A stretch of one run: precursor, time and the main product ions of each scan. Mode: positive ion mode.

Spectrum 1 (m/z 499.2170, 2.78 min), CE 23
# 50-100%
186.0088, 202.0890, 295.0086, 313.0189
# 10-50%
293.9873, 455.6958

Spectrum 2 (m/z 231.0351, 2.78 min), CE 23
# 50-100%
217.0189, 231.0348
# 10-50%
57.9649, 90.9196, 98.9771, 136.1511, 153.1796, 155.0521, 163.9127, 164.9158, 187.0094

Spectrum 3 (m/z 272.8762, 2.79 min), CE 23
# 50-100%
52.0274, 53.9518, 63.0630, 99.9566

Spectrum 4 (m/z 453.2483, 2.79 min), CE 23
# 50-100%
80.9480
# 10-50%
62.8959, 90.9624, 146.8241, 261.1343, 287.1610

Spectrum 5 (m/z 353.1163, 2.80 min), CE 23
# 50-100%
79.9199, 203.0706, 300.0707

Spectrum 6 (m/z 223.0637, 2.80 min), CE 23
# 50-100%
223.0635
# 0-10%
59.9759, 104.1418, 108.8604, 145.0647

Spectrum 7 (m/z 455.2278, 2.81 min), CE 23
# 50-100%
181.0284, 202.0657
# 10-50%
82.9450, 91.9713, 118.9999, 143.0378, 249.9755, 266.7845, 275.1449, 282.0847, 289.9358, 333.6592, 347.8042, 443.8228

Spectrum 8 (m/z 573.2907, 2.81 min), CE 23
# 50-100%
278.1579, 334.7044, 389.0901, 488.5053

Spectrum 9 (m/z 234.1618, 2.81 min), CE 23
# 50-100%
234.1619
# 0-10%
105.9665, 163.1482, 177.1053, 181.1590, 198.1856, 213.9854

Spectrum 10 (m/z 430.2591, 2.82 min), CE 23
# 50-100%
360.0289
# 10-50%
58.9530, 115.0511, 121.0232, 361.0267, 368.3167, 410.7948

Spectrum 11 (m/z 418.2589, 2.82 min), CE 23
# 50-100%
89.9894, 147.1052, 311.8678, 357.3337

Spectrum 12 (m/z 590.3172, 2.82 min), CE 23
# 50-100%
71.5405, 79.1180, 91.7720, 97.6692, 130.0042, 161.7739, 207.7469, 236.2422, 310.8854

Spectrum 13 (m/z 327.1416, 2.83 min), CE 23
# 50-100%
327.1414
# 0-10%
83.9425, 112.0601, 129.0353, 188.8920, 202.0659, 309.1630

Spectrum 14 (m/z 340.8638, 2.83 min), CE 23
# 50-100%
117.1100, 173.0963, 188.9124, 202.0889
# 10-50%
234.7911

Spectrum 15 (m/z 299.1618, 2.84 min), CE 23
# 50-100%
299.1637
# 10-50%
66.8964, 129.1170, 139.9409, 185.2394, 271.7318, 291.6862

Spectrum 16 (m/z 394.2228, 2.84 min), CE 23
# 50-100%
225.1117
# 10-50%
79.9345, 109.9376, 135.9939, 152.0631, 273.1010, 273.8799, 283.3259, 382.2137

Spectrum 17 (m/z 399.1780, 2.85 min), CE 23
# 50-100%
399.1775
# 0-10%
91.9632, 227.0459, 389.0845

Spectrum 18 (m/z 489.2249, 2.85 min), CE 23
# 50-100%
489.2247
# 10-50%
202.0657
# 0-10%
73.9927, 93.1079, 173.7974, 193.1025, 196.8092, 203.2616, 375.6653, 400.9851, 423.3412

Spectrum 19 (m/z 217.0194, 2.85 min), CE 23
# 50-100%
217.0199
# 10-50%
94.9070, 115.0263, 115.8862, 155.0703, 199.0081, 203.0038, 204.2170

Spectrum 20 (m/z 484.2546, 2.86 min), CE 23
# 50-100%
70.9196, 162.0661, 201.7807, 202.0657, 219.8914, 279.1357, 373.6544

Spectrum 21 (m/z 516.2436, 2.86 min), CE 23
# 50-100%
516.2430
# 0-10%
156.9086, 440.0399, 447.9953

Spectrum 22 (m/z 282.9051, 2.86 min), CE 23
# 50-100%
108.0988, 272.3380

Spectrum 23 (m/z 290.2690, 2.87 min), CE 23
# 50-100%
290.2689
# 0-10%
84.1153, 164.9776, 200.1968, 242.2478, 242.7630, 276.9865

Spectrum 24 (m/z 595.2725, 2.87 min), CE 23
# 50-100%
595.2720
# 0-10%
69.0053, 69.0900, 194.9937, 317.6849, 521.1981

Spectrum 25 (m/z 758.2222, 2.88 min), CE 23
# 50-100%
299.0617, 429.0885, 503.1072
# 10-50%
80.9480, 167.0556, 221.0845, 225.0434, 239.0945, 281.0507, 355.0703, 359.0285, 415.0368
# 0-10%
82.9449, 91.0573, 95.0428, 149.0452, 295.1036, 299.0818, 341.0198, 523.9002, 595.5775, 758.2236

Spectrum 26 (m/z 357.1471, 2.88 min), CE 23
# 50-100%
357.1466
# 0-10%
50.8951, 108.8802, 138.9975, 269.9644, 310.2808, 331.3724

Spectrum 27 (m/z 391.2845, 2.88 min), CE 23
# 50-100%
114.8845, 133.0018, 140.0632, 270.8410, 344.2212

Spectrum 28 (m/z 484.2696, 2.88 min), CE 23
# 50-100%
166.9869, 179.2284, 246.8805, 412.9478, 430.4794, 484.2758

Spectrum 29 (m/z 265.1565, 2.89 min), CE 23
# 50-100%
57.0699, 100.1359, 209.1173, 245.8254

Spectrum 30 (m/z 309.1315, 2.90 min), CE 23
# 50-100%
309.1293
# 10-50%
174.0580
# 0-10%
59.9387, 96.0682, 141.0254, 232.2233, 263.1203

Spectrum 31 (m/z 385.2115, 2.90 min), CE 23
# 50-100%
385.2117
# 10-50%
349.2355
# 0-10%
81.1167, 91.9510, 103.0742, 219.0788, 323.0829

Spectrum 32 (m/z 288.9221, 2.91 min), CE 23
# 50-100%
90.9767, 220.9347
# 10-50%
50.9990, 124.0169, 270.3076, 271.2070

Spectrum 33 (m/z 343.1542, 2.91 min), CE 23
# 50-100%
240.2321
# 10-50%
82.9448, 89.8983, 120.1275, 136.0348

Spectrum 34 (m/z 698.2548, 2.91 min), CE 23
# 50-100%
80.9480, 202.0656, 239.0943, 295.1029, 369.1228
# 10-50%
107.9872, 333.0373, 690.2886

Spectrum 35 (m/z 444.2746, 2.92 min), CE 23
# 50-100%
72.0478, 127.8866, 288.8063, 359.0285

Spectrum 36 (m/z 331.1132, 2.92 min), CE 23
# 50-100%
331.1131
# 10-50%
62.9817
# 0-10%
51.9819, 63.0848, 80.9480, 140.1131, 141.9805, 243.1687, 253.1310

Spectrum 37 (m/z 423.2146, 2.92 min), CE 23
# 50-100%
423.2147
# 0-10%
139.9359, 336.2837, 359.0341, 419.8435

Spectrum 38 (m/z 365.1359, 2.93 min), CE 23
# 50-100%
365.1359
# 0-10%
59.9377, 163.8168, 318.9425

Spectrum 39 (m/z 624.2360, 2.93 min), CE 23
# 50-100%
69.8789, 90.1127, 190.0839, 300.0137, 605.7481

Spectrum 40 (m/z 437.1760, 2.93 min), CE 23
# 50-100%
437.1763
# 0-10%
176.8903, 205.7747, 295.1462, 402.3362

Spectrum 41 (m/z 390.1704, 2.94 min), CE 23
# 50-100%
80.9477, 96.0110, 148.0317

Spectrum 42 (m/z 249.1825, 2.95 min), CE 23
# 50-100%
249.1825
# 0-10%
248.9549

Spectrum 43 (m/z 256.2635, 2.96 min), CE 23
# 50-100%
256.2635
# 0-10%
243.0163

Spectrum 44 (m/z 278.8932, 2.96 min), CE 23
# 50-100%
80.9479
# 10-50%
65.0878, 101.1234, 261.1877

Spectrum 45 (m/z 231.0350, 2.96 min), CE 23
# 50-100%
217.0198, 231.0349
# 10-50%
132.0253

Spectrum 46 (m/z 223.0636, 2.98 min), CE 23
# 50-100%
223.0638, 223.2060
# 10-50%
223.1119, 223.1326, 223.1695
# 0-10%
223.1478

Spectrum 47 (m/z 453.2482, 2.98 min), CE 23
# 50-100%
50.0091, 52.5140, 64.6287, 68.6138, 80.9479, 147.3536, 189.4453, 328.6381, 397.5621

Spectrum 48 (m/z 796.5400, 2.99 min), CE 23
# 50-100%
89.0597, 133.0861, 796.5479
# 10-50%
130.1703, 195.1906, 207.0872, 277.2158, 287.1565, 301.1935, 380.9337

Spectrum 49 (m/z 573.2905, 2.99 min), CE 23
# 50-100%
62.0612, 100.0673, 233.1766

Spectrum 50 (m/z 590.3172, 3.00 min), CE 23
# 50-100%
63.7093, 71.4468, 156.3065, 182.2549, 189.1557, 198.2735, 203.0709, 209.3654, 221.1576, 224.3060, 270.6223

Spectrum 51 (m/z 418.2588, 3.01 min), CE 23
# 50-100%
52.4261, 407.9876

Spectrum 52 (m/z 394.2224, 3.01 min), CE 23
# 50-100%
203.0855
# 10-50%
54.0123, 179.9515, 187.8306

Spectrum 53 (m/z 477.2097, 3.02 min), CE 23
# 50-100%
477.2089
# 10-50%
357.1491
# 0-10%
63.9901, 95.8944, 104.8539, 128.0371, 150.8256, 155.1179, 164.0071, 167.8879, 222.8172, 247.7575

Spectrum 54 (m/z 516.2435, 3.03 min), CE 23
# 50-100%
516.2426
# 0-10%
72.4435, 82.8304, 85.8254, 87.8360, 101.0797, 103.7824, 116.2149, 140.6236, 163.5717, 212.4955, 228.3715, 291.3062, 297.4491

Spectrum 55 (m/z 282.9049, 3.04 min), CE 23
# 50-100%
79.0796, 111.9996, 151.0337, 151.0420

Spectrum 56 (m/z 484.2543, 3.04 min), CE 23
# 50-100%
62.0439, 79.9149, 86.9053, 92.1233, 245.0222, 394.3415, 418.8171

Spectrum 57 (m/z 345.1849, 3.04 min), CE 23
# 50-100%
80.0940, 178.8830, 189.9502, 190.1814, 210.8466, 297.8038, 300.7154, 300.8981, 312.2387

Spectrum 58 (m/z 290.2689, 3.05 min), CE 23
# 50-100%
290.2688
# 0-10%
64.9370, 94.9809, 115.1517, 133.1157, 140.1587, 189.9533, 221.1537, 244.2136, 261.2224, 276.9855, 282.0588

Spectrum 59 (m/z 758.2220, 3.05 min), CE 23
# 50-100%
299.0615, 429.0888
# 10-50%
80.9479, 221.0846, 239.0946, 281.0506, 355.0696, 359.0285, 415.0368, 503.1074
# 0-10%
149.0452, 167.0557, 181.8148, 202.0889, 225.0432, 295.1031, 299.0815, 341.0182, 385.4130, 476.3863, 588.8405, 758.2216

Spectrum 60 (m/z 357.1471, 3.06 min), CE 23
# 50-100%
357.1468
# 0-10%
98.1354, 102.8675, 138.0490, 231.2556, 243.8235, 256.8969, 287.0056, 318.6971

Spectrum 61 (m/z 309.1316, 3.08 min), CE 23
# 50-100%
309.1294
# 10-50%
174.0584
# 0-10%
55.0721, 59.0521, 109.0468, 117.0693, 147.8390, 202.0658

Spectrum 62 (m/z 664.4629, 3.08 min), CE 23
# 50-100%
133.0861, 647.4330, 664.4619
# 10-50%
88.8992, 118.8702, 215.9913, 286.8395, 417.0868, 547.8511, 637.3140, 641.3784, 642.0048

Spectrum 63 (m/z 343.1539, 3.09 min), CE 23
# 50-100%
50.0804, 78.9648, 103.9834, 120.9675, 126.0713, 127.9710, 238.8362, 253.2555

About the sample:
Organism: Homo sapiens
Mass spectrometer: Thermo Orbitrap Exploris 240
Time: 72 hours post infection
Material: cultured fibroblast cells
Treatment: HCMV infection (TB40/E-GFP)
Strain: HFF-hTERT fibroblasts
Sample: chromatography: Reversed phase; Phenomenex Kinetex C18 (100 x 2.1mm,2.6um); sample source: Primary human fibroblast cells (HFF)
Project: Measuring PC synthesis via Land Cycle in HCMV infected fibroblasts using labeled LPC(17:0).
